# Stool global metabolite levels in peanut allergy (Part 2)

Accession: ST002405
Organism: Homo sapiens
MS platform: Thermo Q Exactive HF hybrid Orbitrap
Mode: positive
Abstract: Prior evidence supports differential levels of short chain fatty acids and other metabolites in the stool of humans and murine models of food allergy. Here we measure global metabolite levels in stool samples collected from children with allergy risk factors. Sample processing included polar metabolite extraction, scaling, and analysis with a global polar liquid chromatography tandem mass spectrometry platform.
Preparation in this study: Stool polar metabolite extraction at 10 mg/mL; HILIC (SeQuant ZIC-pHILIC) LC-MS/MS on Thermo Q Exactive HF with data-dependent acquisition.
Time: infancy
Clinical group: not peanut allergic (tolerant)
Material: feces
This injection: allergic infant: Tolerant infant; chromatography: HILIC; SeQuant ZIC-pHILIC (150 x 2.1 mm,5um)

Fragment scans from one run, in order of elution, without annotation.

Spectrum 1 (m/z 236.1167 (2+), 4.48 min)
(56.0503, 4) / (70.0659, 44) / (71.0693, 20) / (81.0455, 11) / (82.0533, 29) / (83.0564, 13) / (83.0612, 21) / (84.0642, 13) / (93.0453, 15) / (94.0485, 10) / (110.0717, 100) / (111.0754, 67) / (163.1062, 10) / (166.0616, 5) / (167.0645, 8) / (208.1271, 12) / (218.1098, 5).

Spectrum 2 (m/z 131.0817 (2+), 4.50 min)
(70.0659, 20) / (88.0763, 100) / (131.0817, 12).

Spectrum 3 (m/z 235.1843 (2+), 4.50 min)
(70.0660, 36) / (81.0454, 9) / (82.0533, 25) / (83.0611, 21) / (93.0453, 15) / (110.0717, 100) / (138.0663, 4) / (162.1027, 8) / (166.0612, 9) / (207.1240, 10).

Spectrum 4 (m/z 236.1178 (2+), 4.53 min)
(56.0504, 5) / (70.0659, 46) / (71.0693, 21) / (81.0455, 12) / (82.0486, 4) / (82.0533, 32) / (83.0565, 15) / (83.0613, 23) / (84.0644, 14) / (93.0453, 16) / (94.0486, 13) / (110.0717, 100) / (111.0753, 77) / (163.1060, 12) / (166.0618, 4) / (167.0654, 8) / (208.1278, 15) / (218.1116, 5).

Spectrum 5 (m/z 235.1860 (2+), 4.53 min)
(70.0659, 41) / (81.0453, 9) / (82.0533, 31) / (83.0611, 19) / (93.0453, 15) / (110.0717, 100) / (138.0665, 5) / (162.1026, 11) / (166.0609, 12) / (207.1241, 13).

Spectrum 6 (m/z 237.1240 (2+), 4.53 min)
(70.0660, 5) / (71.0693, 3) / (81.0456, 2) / (82.0487, 1) / (82.0534, 4) / (83.0563, 1) / (83.0611, 3) / (84.0645, 1) / (93.0454, 2) / (94.0487, 1) / (110.0718, 11) / (111.0754, 7) / (112.0717, 1) / (112.0792, 2) / (120.0810, 2) / (162.1031, 1) / (164.1088, 1) / (166.0865, 1) / (168.0664, 1) / (209.1292, 1) / (237.1244, 100).

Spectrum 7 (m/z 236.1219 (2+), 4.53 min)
(70.0659, 5) / (71.0692, 3) / (81.0455, 2) / (82.0534, 3) / (83.0564, 1) / (83.0612, 3) / (84.0643, 2) / (93.0454, 2) / (94.0484, 1) / (110.0717, 11) / (111.0753, 9) / (163.1064, 2) / (166.0613, 1) / (167.0655, 1) / (208.1272, 2) / (218.1117, 1) / (236.1221, 100).

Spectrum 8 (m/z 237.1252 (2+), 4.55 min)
(70.0659, 6) / (71.0693, 3) / (81.0454, 2) / (82.0534, 4) / (83.0564, 2) / (83.0613, 3) / (84.0644, 2) / (93.0453, 3) / (94.0487, 1) / (110.0717, 13) / (111.0754, 8) / (112.0719, 1) / (112.0794, 2) / (120.0811, 2) / (162.1021, 1) / (166.0867, 1) / (168.0666, 1) / (209.1309, 1) / (237.1244, 100).

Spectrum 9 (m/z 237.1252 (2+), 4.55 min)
(70.0660, 6) / (71.0693, 3) / (81.0454, 2) / (82.0534, 5) / (83.0566, 2) / (83.0613, 3) / (84.0643, 2) / (93.0454, 2) / (94.0485, 1) / (110.0717, 13) / (111.0685, 1) / (111.0754, 7) / (112.0719, 1) / (112.0792, 2) / (120.0812, 2) / (166.0865, 1) / (168.0663, 1) / (209.1292, 1) / (237.1244, 100).

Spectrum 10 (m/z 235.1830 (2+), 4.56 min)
(70.0660, 37) / (81.0457, 10) / (82.0533, 27) / (83.0611, 19) / (93.0454, 13) / (110.0717, 100) / (162.1028, 12) / (166.0614, 11) / (207.1245, 11).

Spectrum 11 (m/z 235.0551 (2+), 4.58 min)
(70.0659, 35) / (81.0454, 10) / (82.0533, 28) / (83.0611, 20) / (93.0453, 17) / (110.0717, 100) / (138.0660, 4) / (162.1028, 10) / (166.0611, 12) / (207.1240, 11).

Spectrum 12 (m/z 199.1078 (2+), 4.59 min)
(56.0504, 6) / (70.0659, 40) / (97.0766, 5) / (100.0763, 100) / (125.0713, 38) / (153.1022, 22) / (181.0972, 15) / (199.1077, 59).

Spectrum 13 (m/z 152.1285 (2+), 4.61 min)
(59.0500, 100) / (73.0656, 14) / (79.9035, 4) / (106.0658, 15) / (117.0914, 17) / (134.0599, 31) / (135.1019, 14).

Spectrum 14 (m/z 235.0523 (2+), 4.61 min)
(70.0660, 37) / (81.0454, 9) / (82.0533, 31) / (83.0611, 22) / (93.0453, 16) / (110.0717, 100) / (162.1029, 7) / (166.0610, 6) / (207.1245, 6).

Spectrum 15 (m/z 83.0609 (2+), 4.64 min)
(56.0504, 4) / (58.9321, 3) / (69.9683, 2) / (70.6897, 3) / (75.9435, 3) / (75.9932, 3) / (76.0374, 3) / (76.0537, 3) / (77.9367, 3) / (79.2068, 3) / (79.2347, 3) / (79.2395, 3) / (79.2628, 3) / (79.3337, 5) / (79.3687, 4) / (79.3742, 3) / (79.3992, 3) / (83.0610, 100) / (86.5679, 3) / (86.5746, 3) / (86.6525, 3) / (86.6636, 3) / (86.7122, 4) / (86.7523, 4) / (90.8678, 2) / (95.1017, 3) / (95.2239, 3) / (99.9127, 3) / (104.8210, 3).

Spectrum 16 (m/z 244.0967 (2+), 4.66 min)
(79.0550, 23) / (95.0496, 3) / (96.0451, 35) / (103.0548, 30) / (107.0495, 10) / (131.0493, 17) / (149.0594, 5) / (198.1131, 2) / (244.0970, 100).

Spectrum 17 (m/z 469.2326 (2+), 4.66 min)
(70.0660, 5) / (110.0716, 19) / (235.1191, 100).

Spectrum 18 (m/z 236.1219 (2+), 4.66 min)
(70.0659, 8) / (71.0693, 4) / (81.0454, 2) / (82.0533, 6) / (83.0565, 3) / (83.0612, 4) / (84.0642, 2) / (93.0452, 4) / (94.0485, 2) / (110.0717, 16) / (111.0753, 12) / (163.1063, 2) / (166.0615, 1) / (167.0645, 1) / (208.1279, 2) / (236.1220, 100).

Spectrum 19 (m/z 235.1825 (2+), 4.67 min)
(70.0659, 35) / (81.0455, 10) / (82.0532, 26) / (83.0611, 22) / (93.0452, 16) / (110.0717, 100) / (162.1031, 8) / (166.0611, 11) / (207.1236, 10).

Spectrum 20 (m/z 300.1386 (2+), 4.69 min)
(70.0659, 7) / (81.0341, 39) / (85.0767, 46) / (88.0222, 28) / (95.0498, 9) / (117.0484, 100) / (124.0759, 46) / (125.0059, 39) / (129.0485, 9) / (138.0914, 7) / (153.0370, 20) / (170.0635, 25) / (211.0900, 52) / (256.1477, 84) / (300.1397, 9).

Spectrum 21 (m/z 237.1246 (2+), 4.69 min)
(70.0660, 5) / (71.0694, 2) / (81.0456, 1) / (82.0534, 4) / (83.0565, 2) / (83.0612, 3) / (84.0643, 1) / (93.0454, 2) / (94.0487, 1) / (110.0717, 12) / (111.0684, 1) / (111.0753, 7) / (112.0717, 1) / (112.0792, 2) / (120.0811, 1) / (162.1035, 1) / (166.0862, 1) / (168.0660, 1) / (209.1302, 1) / (237.1244, 100).

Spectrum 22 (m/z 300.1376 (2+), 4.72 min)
(70.0659, 6) / (81.0342, 39) / (85.0767, 57) / (88.0222, 30) / (95.0497, 10) / (110.0604, 6) / (117.0485, 100) / (124.0761, 44) / (125.0059, 39) / (129.0482, 9) / (138.0918, 9) / (153.0372, 15) / (170.0636, 27) / (211.0901, 46) / (256.1480, 69).

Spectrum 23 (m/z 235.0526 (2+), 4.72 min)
(70.0659, 38) / (81.0454, 10) / (82.0533, 27) / (83.0611, 22) / (93.0453, 17) / (110.0717, 100) / (162.1027, 9) / (166.0611, 8) / (207.1247, 9).

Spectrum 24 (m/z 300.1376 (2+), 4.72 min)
(70.0659, 8) / (81.0341, 36) / (85.0767, 51) / (88.0223, 29) / (95.0497, 9) / (117.0484, 100) / (124.0760, 57) / (125.0057, 37) / (129.0484, 9) / (138.0915, 7) / (153.0369, 19) / (170.0637, 28) / (211.0900, 59) / (256.1481, 79) / (300.1387, 10).

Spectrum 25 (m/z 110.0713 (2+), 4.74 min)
(50.5077, 7) / (55.0761, 7) / (56.0505, 10) / (64.4144, 9) / (67.6473, 7) / (73.4899, 9) / (76.5549, 9) / (76.5979, 10) / (76.6508, 12) / (76.6557, 9) / (77.7633, 8) / (77.9414, 9) / (80.0201, 13) / (80.0763, 10) / (83.0612, 41) / (83.5070, 10) / (83.5205, 10) / (83.5290, 8) / (83.6162, 11) / (83.6217, 8) / (86.3620, 9) / (87.3962, 9) / (91.4899, 9) / (91.5771, 7) / (93.0456, 35) / (95.9587, 8) / (95.9895, 8) / (96.2245, 8) / (105.8296, 9) / (107.8780, 14) / (110.0715, 100) / (120.7994, 9) / (123.5452, 9).

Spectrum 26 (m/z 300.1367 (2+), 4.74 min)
(81.0342, 44) / (85.0768, 52) / (88.0222, 30) / (95.0496, 8) / (117.0484, 100) / (124.0760, 52) / (125.0058, 39) / (129.0482, 8) / (138.0915, 8) / (153.0371, 14) / (170.0634, 26) / (211.0900, 53) / (256.1477, 76) / (300.1387, 9).

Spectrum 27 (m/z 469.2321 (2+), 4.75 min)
(70.0659, 7) / (110.0717, 17) / (235.1192, 100).

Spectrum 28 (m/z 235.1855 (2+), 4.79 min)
(70.0660, 34) / (81.0454, 10) / (82.0533, 31) / (83.0611, 25) / (93.0454, 18) / (110.0717, 100) / (162.1026, 8) / (166.0612, 6) / (207.1244, 6).

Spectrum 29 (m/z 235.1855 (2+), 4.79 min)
(70.0659, 40) / (81.0455, 10) / (82.0533, 26) / (83.0611, 21) / (93.0454, 17) / (110.0717, 100) / (138.0658, 4) / (162.1027, 12) / (166.0612, 12) / (207.1242, 13) / (217.1091, 5).

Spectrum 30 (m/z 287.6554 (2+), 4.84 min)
(79.0551, 4) / (81.0580, 4) / (88.0220, 5) / (96.0815, 11) / (106.0656, 5) / (120.0814, 6) / (124.0760, 100) / (145.0433, 12) / (147.5680, 5) / (159.0919, 11) / (166.0866, 43) / (194.5881, 54) / (217.1158, 13) / (219.1132, 42) / (240.6007, 10) / (256.1221, 43) / (278.6515, 34) / (291.1689, 6) / (383.1960, 10) / (388.1687, 29).

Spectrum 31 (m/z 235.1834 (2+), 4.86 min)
(70.0659, 37) / (81.0455, 10) / (82.0533, 25) / (83.0612, 20) / (93.0453, 12) / (110.0718, 100) / (162.1028, 11) / (166.0613, 11) / (207.1239, 11) / (217.1085, 5).

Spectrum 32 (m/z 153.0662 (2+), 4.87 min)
(53.0394, 1) / (79.5507, 1) / (80.0501, 2) / (82.0658, 1) / (92.0502, 5) / (96.0450, 2) / (107.0610, 1) / (108.0447, 5) / (110.0604, 7) / (122.0241, 1) / (126.0552, 6) / (136.0393, 3) / (153.0661, 100).

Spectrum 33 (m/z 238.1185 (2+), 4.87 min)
(70.0659, 46) / (98.0606, 10) / (125.0712, 10) / (167.1179, 8) / (195.1130, 100) / (238.1196, 44).

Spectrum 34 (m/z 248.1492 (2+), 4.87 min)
(71.0378, 6) / (115.0636, 10) / (184.1336, 9) / (202.1451, 5) / (204.1142, 5) / (212.1293, 5) / (230.1389, 100) / (248.1504, 18).

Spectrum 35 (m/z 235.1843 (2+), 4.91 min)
(70.0660, 38) / (81.0454, 10) / (82.0532, 26) / (83.0611, 20) / (93.0454, 15) / (110.0717, 100) / (162.1028, 10) / (166.0615, 10) / (207.1248, 12).

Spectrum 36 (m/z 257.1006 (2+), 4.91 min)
(53.7172, 1) / (58.9355, 1) / (70.0659, 1) / (71.0693, 1) / (76.2370, 1) / (76.2600, 1) / (79.5762, 1) / (79.5860, 1) / (79.5909, 1) / (79.6097, 1) / (83.0774, 1) / (83.1605, 1) / (83.1658, 1) / (85.0766, 1) / (86.0606, 1) / (86.3645, 1) / (86.9867, 1) / (86.9925, 1) / (87.0265, 1) / (95.4707, 1) / (95.5098, 1) / (100.3201, 1) / (107.8783, 1) / (116.6767, 1) / (117.0487, 1) / (121.7884, 1) / (125.0059, 1) / (126.0382, 1) / (167.1009, 1) / (184.4847, 1) / (197.1186, 3) / (213.1062, 2) / (229.0646, 3) / (239.0841, 4) / (240.1244, 10) / (257.1010, 100).

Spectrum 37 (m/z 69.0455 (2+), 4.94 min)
(69.0456, 100).

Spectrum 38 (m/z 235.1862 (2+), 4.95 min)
(70.0659, 39) / (81.0454, 11) / (82.0533, 28) / (83.0611, 21) / (93.0452, 16) / (110.0717, 100) / (138.0667, 4) / (162.1029, 8) / (166.0611, 11) / (207.1239, 11).

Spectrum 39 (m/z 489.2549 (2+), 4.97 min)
(70.0660, 6) / (110.0717, 20) / (235.1192, 100).

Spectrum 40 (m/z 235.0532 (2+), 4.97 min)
(70.0659, 39) / (81.0454, 11) / (82.0533, 26) / (83.0611, 19) / (93.0453, 15) / (110.0717, 100) / (162.1024, 7) / (166.0609, 7) / (207.1245, 7).
